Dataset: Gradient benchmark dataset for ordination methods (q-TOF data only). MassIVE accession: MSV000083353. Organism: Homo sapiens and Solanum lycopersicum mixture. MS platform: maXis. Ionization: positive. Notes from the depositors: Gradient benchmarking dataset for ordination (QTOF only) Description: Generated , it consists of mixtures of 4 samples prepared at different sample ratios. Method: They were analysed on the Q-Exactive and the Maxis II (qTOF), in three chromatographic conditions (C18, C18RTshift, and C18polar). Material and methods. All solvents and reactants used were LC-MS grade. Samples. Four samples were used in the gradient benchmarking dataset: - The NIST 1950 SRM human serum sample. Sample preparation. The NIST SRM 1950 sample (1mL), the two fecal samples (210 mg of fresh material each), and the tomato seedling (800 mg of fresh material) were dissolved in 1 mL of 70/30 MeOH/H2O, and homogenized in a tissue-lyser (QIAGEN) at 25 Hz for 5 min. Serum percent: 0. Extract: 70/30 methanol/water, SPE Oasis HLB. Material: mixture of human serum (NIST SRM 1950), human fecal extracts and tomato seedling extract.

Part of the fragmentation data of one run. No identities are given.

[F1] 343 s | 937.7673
m/z 104.070 (I=5) 129.102 (I=21) 143.117 (I=5) 181.093 (I=4) 197.162 (I=4) 201.123 (I=100) 202.126 (I=11) 209.091 (I=9) 213.120 (I=4) 300.151 (I=4) 312.154 (I=5) 357.218 (I=4) 428.251 (I=4) 499.287 (I=9) 501.314 (I=5) 622.033 (I=5) 720.354 (I=5).

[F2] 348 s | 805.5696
m/z 412.274 (I=4) 413.266 (I=100) 414.291 (I=30) 415.278 (I=25) 416.287 (I=9) 459.350 (I=4).

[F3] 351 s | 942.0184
m/z 143.121 (I=13) 171.112 (I=19) 183.149 (I=11) 211.142 (I=14) 242.152 (I=10) 262.085 (I=10) 270.180 (I=18) 290.083 (I=55) 313.224 (I=13) 359.140 (I=20) 387.131 (I=77) 388.139 (I=24) 438.264 (I=11) 455.188 (I=10) 472.227 (I=32) 481.274 (I=11) 500.218 (I=100) 501.216 (I=26) 529.307 (I=10) 612.368 (I=11) 613.301 (I=64) 614.299 (I=17) 615.326 (I=11) 671.391 (I=10) 700.341 (I=11) 753.360 (I=20) 754.352 (I=10) 842.402 (I=12).

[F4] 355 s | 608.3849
m/z 171.125 (I=22) 182.090 (I=7) 199.118 (I=21) 200.121 (I=4) 242.164 (I=4) 273.144 (I=53) 274.144 (I=4) 286.149 (I=100) 287.154 (I=12) 301.158 (I=5) 335.124 (I=41) 336.129 (I=15).

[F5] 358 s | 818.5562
m/z 155.009 (I=5) 155.070 (I=12) 254.245 (I=7) 285.243 (I=100) 286.247 (I=14) 287.246 (I=4) 365.178 (I=5) 365.208 (I=6) 383.176 (I=5) 398.237 (I=28) 399.246 (I=6) 408.257 (I=8) 425.240 (I=5) 426.259 (I=39) 427.259 (I=10) 532.372 (I=7) 533.353 (I=6).

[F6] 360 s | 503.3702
m/z 86.094 (I=6) 135.117 (I=7) 138.066 (I=6) 153.092 (I=7) 165.085 (I=6) 172.126 (I=6) 178.094 (I=8) 195.098 (I=9) 208.181 (I=6) 213.158 (I=5) 257.176 (I=7) 265.129 (I=6) 291.951 (I=6) 299.129 (I=7) 322.194 (I=6) 337.264 (I=6) 353.299 (I=5) 385.250 (I=6) 397.267 (I=6) 485.319 (I=8) 501.348 (I=16) 503.370 (I=100).

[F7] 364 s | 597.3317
m/z 181.086 (I=8) 203.070 (I=9) 241.131 (I=7) 251.122 (I=8) 257.162 (I=44) 258.169 (I=18) 259.138 (I=13) 284.166 (I=7) 285.155 (I=11) 293.188 (I=6) 351.170 (I=7) 367.163 (I=7) 369.184 (I=14) 372.235 (I=6) 385.174 (I=22) 386.171 (I=18) 387.188 (I=33) 388.193 (I=11) 396.225 (I=6) 471.274 (I=8) 472.245 (I=100) 473.249 (I=21) 475.239 (I=6) 507.268 (I=6) 558.018 (I=9) 581.306 (I=9) 595.283 (I=10) 595.364 (I=11).

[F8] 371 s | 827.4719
m/z 299.258 (I=10) 437.192 (I=100) 438.195 (I=27).

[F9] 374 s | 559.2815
m/z 112.076 (I=41) 135.043 (I=11) 140.105 (I=16) 166.087 (I=40) 190.121 (I=17) 192.102 (I=32) 201.054 (I=51) 213.055 (I=17) 225.053 (I=18) 243.065 (I=16) 251.071 (I=13) 251.175 (I=17) 286.146 (I=11) 298.141 (I=61) 299.144 (I=14) 307.099 (I=14) 324.126 (I=12) 324.161 (I=26) 326.136 (I=52) 327.140 (I=18) 333.112 (I=10) 361.105 (I=48) 362.115 (I=20) 389.101 (I=19) 446.196 (I=27) 447.201 (I=10) 474.191 (I=100) 475.194 (I=37).

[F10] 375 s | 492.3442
m/z 164.083 (I=11) 165.090 (I=100) 166.094 (I=10) 205.122 (I=10) 456.319 (I=8) 474.334 (I=11).

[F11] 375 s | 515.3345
m/z 93.071 (I=4) 95.080 (I=4) 119.087 (I=4) 131.081 (I=4) 145.103 (I=7) 162.062 (I=4) 165.094 (I=4) 181.152 (I=4) 184.078 (I=6) 197.085 (I=4) 197.126 (I=5) 211.101 (I=5) 276.108 (I=4) 333.240 (I=5) 351.245 (I=20) 352.255 (I=11) 392.283 (I=5) 465.255 (I=4) 497.329 (I=23) 498.314 (I=11) 499.325 (I=7) 513.354 (I=14) 515.333 (I=100).

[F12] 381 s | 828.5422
m/z 216.064 (I=5) 268.263 (I=8) 299.257 (I=100) 300.261 (I=16) 379.225 (I=9) 422.265 (I=18) 437.190 (I=5) 440.276 (I=48) 441.281 (I=14).

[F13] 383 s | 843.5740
m/z 109.030 (I=5) 173.134 (I=4) 174.093 (I=5) 299.220 (I=5) 299.261 (I=10) 300.261 (I=5) 311.259 (I=13) 312.265 (I=4) 350.862 (I=5) 371.256 (I=8) 379.226 (I=5) 411.202 (I=5) 411.251 (I=63) 412.251 (I=19) 448.258 (I=5) 452.252 (I=5) 455.312 (I=100) 455.368 (I=4) 456.315 (I=17) 457.219 (I=5) 457.328 (I=34) 458.327 (I=10) 621.991 (I=6) 805.458 (I=5).

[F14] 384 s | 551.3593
m/z 136.112 (I=33) 137.115 (I=5) 180.101 (I=100) 181.104 (I=16) 259.177 (I=4) 300.183 (I=5) 301.187 (I=4) 305.187 (I=4) 424.262 (I=6) 435.175 (I=7) 549.356 (I=8).

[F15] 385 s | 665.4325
m/z 129.101 (I=69) 137.135 (I=12) 149.096 (I=9) 149.135 (I=14) 153.103 (I=17) 162.023 (I=9) 167.118 (I=8) 171.111 (I=100) 172.121 (I=7) 184.062 (I=10) 185.137 (I=10) 205.061 (I=14) 210.124 (I=31) 213.123 (I=9) 223.073 (I=90) 225.074 (I=10) 227.139 (I=10) 254.148 (I=22) 272.157 (I=72) 273.158 (I=16) 290.166 (I=9) 375.164 (I=17) 376.150 (I=9) 393.178 (I=63) 394.180 (I=8) 540.004 (I=7) 646.224 (I=7) 665.427 (I=23).

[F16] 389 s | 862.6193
m/z 216.062 (I=6) 268.263 (I=8) 299.257 (I=100) 300.262 (I=21) 301.263 (I=5) 379.226 (I=7) 422.264 (I=20) 423.265 (I=4) 437.197 (I=5) 440.277 (I=64) 441.279 (I=17).

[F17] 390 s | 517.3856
m/z 81.065 (I=1) 133.094 (I=1) 180.097 (I=1) 181.082 (I=2) 184.069 (I=1) 214.150 (I=2) 219.136 (I=1) 228.970 (I=2) 255.124 (I=1) 274.223 (I=1) 299.255 (I=2) 351.246 (I=1) 429.228 (I=3) 430.228 (I=2) 435.178 (I=2) 447.241 (I=4) 448.241 (I=2) 455.274 (I=2) 485.373 (I=1) 487.376 (I=27) 488.379 (I=7) 489.380 (I=2) 500.364 (I=1) 514.396 (I=1) 514.474 (I=1) 515.273 (I=2) 515.368 (I=11) 517.385 (I=100).

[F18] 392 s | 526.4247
m/z 84.082 (I=18) 114.091 (I=33) 130.084 (I=54) 131.087 (I=9) 137.057 (I=7) 147.110 (I=16) 187.107 (I=6) 205.122 (I=6) 217.165 (I=6) 235.172 (I=13) 238.249 (I=7) 256.254 (I=8) 261.907 (I=10) 321.319 (I=12) 322.309 (I=94) 323.305 (I=10) 324.325 (I=9) 348.328 (I=16) 349.331 (I=7) 367.329 (I=33) 368.320 (I=10) 385.340 (I=100) 386.345 (I=39) 411.352 (I=8) 435.186 (I=14) 444.191 (I=12) 524.413 (I=8) 526.419 (I=82).

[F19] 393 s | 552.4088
m/z 124.074 (I=5) 134.095 (I=5) 136.111 (I=47) 137.110 (I=4) 165.090 (I=24) 167.071 (I=8) 180.101 (I=100) 181.105 (I=14) 259.179 (I=31) 260.181 (I=8) 300.181 (I=7) 301.187 (I=13) 411.324 (I=4) 426.272 (I=8) 442.363 (I=10) 443.364 (I=4) 457.312 (I=6) 516.384 (I=31) 517.387 (I=12) 534.393 (I=7).

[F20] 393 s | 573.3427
m/z 146.057 (I=15) 148.074 (I=25) 202.082 (I=100) 203.087 (I=16) 235.120 (I=13) 281.160 (I=21) 311.152 (I=5) 313.152 (I=8) 315.167 (I=92) 316.172 (I=9) 325.148 (I=7) 327.164 (I=24) 328.163 (I=4) 383.294 (I=6) 448.254 (I=6) 512.246 (I=4) 514.395 (I=8) 571.319 (I=7) 573.339 (I=21).

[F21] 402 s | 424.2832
m/z 201.078 (I=4) 242.106 (I=6) 252.268 (I=26) 253.271 (I=6) 256.124 (I=9) 257.130 (I=8) 270.139 (I=100) 270.279 (I=5) 271.140 (I=23) 272.144 (I=4) 282.140 (I=4) 284.155 (I=22) 285.158 (I=6) 342.157 (I=9) 343.165 (I=4) 344.174 (I=11) 422.155 (I=37).

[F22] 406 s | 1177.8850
m/z 339.267 (I=6) 357.277 (I=100) 358.280 (I=25) 375.287 (I=17) 376.291 (I=4) 785.589 (I=11) 786.593 (I=6).

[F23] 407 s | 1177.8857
m/z 339.267 (I=6) 357.277 (I=100) 358.280 (I=25) 375.287 (I=16) 376.291 (I=4) 785.589 (I=10) 786.593 (I=5).

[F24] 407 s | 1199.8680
m/z 415.280 (I=100) 416.283 (I=25) 433.291 (I=4) 807.570 (I=12) 808.576 (I=6).

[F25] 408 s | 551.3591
m/z 136.111 (I=24) 180.101 (I=100) 181.104 (I=12) 259.179 (I=13) 300.182 (I=7) 301.188 (I=5) 426.274 (I=5).

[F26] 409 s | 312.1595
m/z 103.052 (I=5) 131.049 (I=12) 138.091 (I=5) 141.069 (I=78) 142.072 (I=10) 169.063 (I=100) 170.067 (I=10) 197.058 (I=26) 199.074 (I=22) 227.069 (I=33) 228.073 (I=6).

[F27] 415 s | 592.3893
m/z 158.080 (I=5) 182.094 (I=12) 199.117 (I=17) 200.103 (I=6) 217.128 (I=100) 218.134 (I=7) 243.085 (I=5) 261.090 (I=7) 288.126 (I=6) 320.136 (I=10) 592.385 (I=45).

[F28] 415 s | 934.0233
m/z 143.119 (I=10) 171.113 (I=13) 203.137 (I=9) 260.158 (I=8) 270.183 (I=8) 274.084 (I=25) 313.188 (I=10) 313.217 (I=6) 324.226 (I=7) 341.219 (I=10) 343.138 (I=18) 359.226 (I=10) 371.136 (I=100) 372.138 (I=16) 412.249 (I=7) 456.226 (I=29) 483.294 (I=8) 484.219 (I=82) 485.224 (I=26) 486.217 (I=9) 542.330 (I=7) 597.301 (I=51) 598.308 (I=17) 684.340 (I=10) 728.386 (I=8) 737.367 (I=15) 738.359 (I=8) 826.412 (I=10).

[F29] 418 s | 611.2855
m/z 95.089 (I=2) 99.080 (I=2) 123.039 (I=2) 137.129 (I=4) 145.099 (I=3) 149.101 (I=3) 156.076 (I=3) 173.085 (I=2) 177.122 (I=2) 181.122 (I=3) 182.082 (I=3) 191.103 (I=2) 215.150 (I=2) 219.102 (I=2) 221.102 (I=2) 267.113 (I=4) 295.098 (I=2) 297.124 (I=2) 301.154 (I=3) 313.263 (I=2) 334.132 (I=3) 337.127 (I=2) 447.246 (I=2) 449.190 (I=2) 552.263 (I=4) 558.015 (I=3) 593.274 (I=3) 611.282 (I=100).

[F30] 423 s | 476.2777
m/z 95.080 (I=4) 120.966 (I=6) 137.096 (I=5) 137.129 (I=4) 163.073 (I=5) 165.090 (I=21) 173.131 (I=7) 176.996 (I=6) 185.127 (I=5) 187.146 (I=6) 195.001 (I=23) 201.168 (I=5) 203.108 (I=8) 205.122 (I=10) 228.976 (I=5) 308.944 (I=5) 313.271 (I=52) 314.274 (I=12) 335.261 (I=4) 353.266 (I=16) 415.218 (I=10) 433.232 (I=100) 434.237 (I=17) 449.196 (I=12) 473.323 (I=9) 474.315 (I=7).

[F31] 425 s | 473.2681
m/z 120.965 (I=5) 136.928 (I=5) 154.940 (I=6) 165.088 (I=20) 172.951 (I=8) 173.132 (I=5) 190.963 (I=6) 192.955 (I=9) 195.003 (I=16) 201.160 (I=5) 210.965 (I=7) 228.978 (I=16) 246.980 (I=5) 270.927 (I=6) 290.933 (I=12) 299.253 (I=6) 308.942 (I=37) 313.271 (I=71) 314.275 (I=5) 353.261 (I=6) 364.970 (I=11) 393.162 (I=5) 415.218 (I=14) 431.183 (I=9) 433.229 (I=100) 449.195 (I=44) 450.196 (I=8) 467.205 (I=7).

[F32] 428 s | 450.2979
m/z 95.080 (I=5) 98.981 (I=17) 118.073 (I=5) 123.116 (I=7) 136.920 (I=5) 137.057 (I=6) 147.114 (I=6) 151.076 (I=6) 154.941 (I=11) 170.111 (I=5) 172.957 (I=11) 185.132 (I=6) 187.145 (I=5) 190.963 (I=6) 205.116 (I=7) 210.963 (I=10) 228.978 (I=16) 278.283 (I=93) 279.286 (I=18) 282.277 (I=22) 296.291 (I=25) 313.271 (I=100) 337.211 (I=5) 339.223 (I=5) 376.264 (I=6) 433.206 (I=5) 448.270 (I=5) 448.356 (I=5).

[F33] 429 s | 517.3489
m/z 125.094 (I=4) 144.066 (I=5) 159.092 (I=4) 188.069 (I=5) 203.103 (I=5) 222.176 (I=5) 231.085 (I=4) 280.259 (I=4) 402.230 (I=5) 459.242 (I=4) 497.316 (I=5) 497.359 (I=5) 498.329 (I=4) 514.345 (I=5) 515.277 (I=5) 515.357 (I=30) 517.346 (I=100).

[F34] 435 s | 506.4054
m/z 104.106 (I=59) 105.108 (I=3) 132.100 (I=19) 506.402 (I=100).

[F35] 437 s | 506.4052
m/z 104.106 (I=70) 105.109 (I=4) 132.101 (I=21) 506.401 (I=100).

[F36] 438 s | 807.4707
m/z 104.108 (I=12) 155.068 (I=9) 184.070 (I=36) 197.029 (I=6) 337.203 (I=6) 461.208 (I=7) 489.274 (I=7) 535.295 (I=6) 634.204 (I=5) 682.383 (I=63) 683.385 (I=38) 805.482 (I=7) 807.464 (I=100).

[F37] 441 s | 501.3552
m/z 84.083 (I=3) 86.094 (I=3) 91.057 (I=3) 97.028 (I=3) 104.106 (I=13) 105.112 (I=4) 165.088 (I=3) 183.084 (I=4) 184.071 (I=53) 185.077 (I=17) 186.077 (I=8) 187.074 (I=4) 199.146 (I=3) 220.123 (I=3) 222.141 (I=3) 252.178 (I=3) 258.114 (I=3) 335.251 (I=3) 337.268 (I=29) 338.276 (I=3) 374.188 (I=8) 413.370 (I=3) 483.284 (I=3) 483.347 (I=6) 485.352 (I=7) 498.352 (I=4) 499.342 (I=19) 501.353 (I=100).

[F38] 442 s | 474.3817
m/z 104.106 (I=100) 132.101 (I=33) 133.103 (I=5) 161.131 (I=4) 165.087 (I=25) 187.150 (I=4) 189.163 (I=7) 191.182 (I=5) 201.160 (I=5) 219.174 (I=6) 221.154 (I=9) 231.030 (I=5) 474.377 (I=91).

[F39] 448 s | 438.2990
m/z 155.008 (I=5) 266.281 (I=100) 267.286 (I=19) 284.294 (I=19) 285.298 (I=5) 364.262 (I=5) 420.283 (I=4).

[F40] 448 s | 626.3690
m/z 541.008 (I=11) 559.017 (I=5) 622.029 (I=5) 623.030 (I=100) 624.033 (I=35).

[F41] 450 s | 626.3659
m/z 478.991 (I=5) 540.005 (I=5) 541.001 (I=12) 542.013 (I=5) 559.020 (I=5) 622.029 (I=7) 623.029 (I=100) 624.031 (I=36).

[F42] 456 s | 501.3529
m/z 122.091 (I=2) 136.123 (I=2) 149.097 (I=2) 149.129 (I=2) 181.082 (I=3) 189.151 (I=2) 198.018 (I=2) 262.138 (I=2) 284.251 (I=2) 321.229 (I=3) 337.217 (I=2) 337.268 (I=34) 338.273 (I=8) 339.274 (I=2) 415.313 (I=3) 446.269 (I=2) 459.246 (I=5) 481.316 (I=2) 498.321 (I=2) 498.357 (I=2) 498.799 (I=3) 499.290 (I=2) 499.375 (I=31) 501.352 (I=100).

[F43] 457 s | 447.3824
m/z 119.085 (I=4) 149.095 (I=100) 150.096 (I=12) 151.073 (I=5) 165.090 (I=12) 166.096 (I=6) 167.097 (I=5) 175.109 (I=16) 189.125 (I=78) 190.130 (I=12) 203.146 (I=9) 255.209 (I=4) 273.220 (I=5) 445.307 (I=4).

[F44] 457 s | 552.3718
m/z 95.087 (I=4) 109.097 (I=4) 111.116 (I=4) 151.074 (I=100) 152.079 (I=11) 165.090 (I=11) 177.091 (I=24) 178.093 (I=4) 191.104 (I=55) 192.112 (I=4) 205.094 (I=4) 205.121 (I=17) 219.140 (I=7) 350.343 (I=6) 413.340 (I=21) 414.336 (I=7).

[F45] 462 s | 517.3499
m/z 91.057 (I=3) 173.094 (I=4) 179.111 (I=5) 184.072 (I=11) 185.128 (I=3) 191.103 (I=4) 235.979 (I=3) 252.125 (I=3) 285.091 (I=4) 302.089 (I=3) 305.169 (I=3) 310.106 (I=3) 312.120 (I=3) 314.132 (I=8) 315.150 (I=3) 325.274 (I=4) 332.151 (I=3) 339.152 (I=3) 389.173 (I=6) 464.276 (I=4) 473.330 (I=4) 482.278 (I=12) 483.283 (I=5) 499.334 (I=4) 500.284 (I=6) 515.366 (I=14) 517.350 (I=100).

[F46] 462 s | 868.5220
m/z 155.065 (I=9) 180.102 (I=53) 271.103 (I=7) 285.091 (I=5) 296.111 (I=5) 297.125 (I=12) 301.152 (I=100) 302.154 (I=34) 303.163 (I=6) 313.269 (I=8) 313.941 (I=5) 385.332 (I=5) 401.174 (I=6) 462.195 (I=10) 487.371 (I=13) 488.385 (I=6) 489.315 (I=12) 490.330 (I=7) 501.298 (I=10) 583.251 (I=6) 584.260 (I=10) 585.274 (I=10) 590.307 (I=5) 666.388 (I=16) 667.404 (I=11) 789.461 (I=25) 790.444 (I=11) 791.470 (I=6).

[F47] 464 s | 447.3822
m/z 121.102 (I=6) 147.113 (I=4) 149.095 (I=100) 150.100 (I=11) 163.113 (I=4) 165.088 (I=4) 175.108 (I=20) 189.126 (I=72) 190.131 (I=13) 203.139 (I=24).

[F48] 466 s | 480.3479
m/z 86.098 (I=5) 98.984 (I=4) 104.106 (I=47) 109.101 (I=4) 124.999 (I=25) 137.095 (I=4) 149.134 (I=5) 164.081 (I=9) 165.089 (I=100) 166.064 (I=5) 166.096 (I=7) 181.025 (I=16) 184.072 (I=74) 185.074 (I=5) 205.121 (I=6) 240.100 (I=13) 442.339 (I=5) 480.345 (I=29).

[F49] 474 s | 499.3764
m/z 123.086 (I=2) 125.061 (I=3) 165.092 (I=8) 184.069 (I=4) 189.122 (I=2) 196.105 (I=3) 209.054 (I=2) 219.107 (I=3) 245.882 (I=2) 327.180 (I=4) 330.247 (I=2) 335.256 (I=6) 337.269 (I=36) 338.210 (I=3) 338.274 (I=10) 372.280 (I=2) 385.306 (I=3) 386.309 (I=2) 407.755 (I=3) 410.314 (I=2) 415.319 (I=14) 416.319 (I=3) 469.367 (I=14) 470.372 (I=8) 483.357 (I=3) 497.323 (I=8) 497.360 (I=11) 499.371 (I=100).

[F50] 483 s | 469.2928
m/z 98.984 (I=31) 107.085 (I=4) 123.114 (I=4) 147.118 (I=7) 149.094 (I=11) 149.129 (I=7) 150.099 (I=9) 155.010 (I=100) 159.115 (I=6) 161.131 (I=9) 173.133 (I=6) 175.112 (I=5) 175.145 (I=7) 187.149 (I=9) 189.125 (I=12) 189.164 (I=11) 190.129 (I=11) 193.156 (I=6) 201.161 (I=6) 204.145 (I=6) 205.157 (I=11) 206.161 (I=5) 215.179 (I=7) 219.173 (I=5) 229.044 (I=5) 233.155 (I=4) 233.188 (I=6).

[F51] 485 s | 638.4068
m/z 134.060 (I=98) 135.062 (I=8) 145.103 (I=8) 152.071 (I=100) 153.074 (I=13) 159.115 (I=6) 177.087 (I=4) 205.153 (I=4) 223.171 (I=6) 231.137 (I=4) 307.228 (I=5) 451.314 (I=5) 469.332 (I=6) 638.403 (I=18).
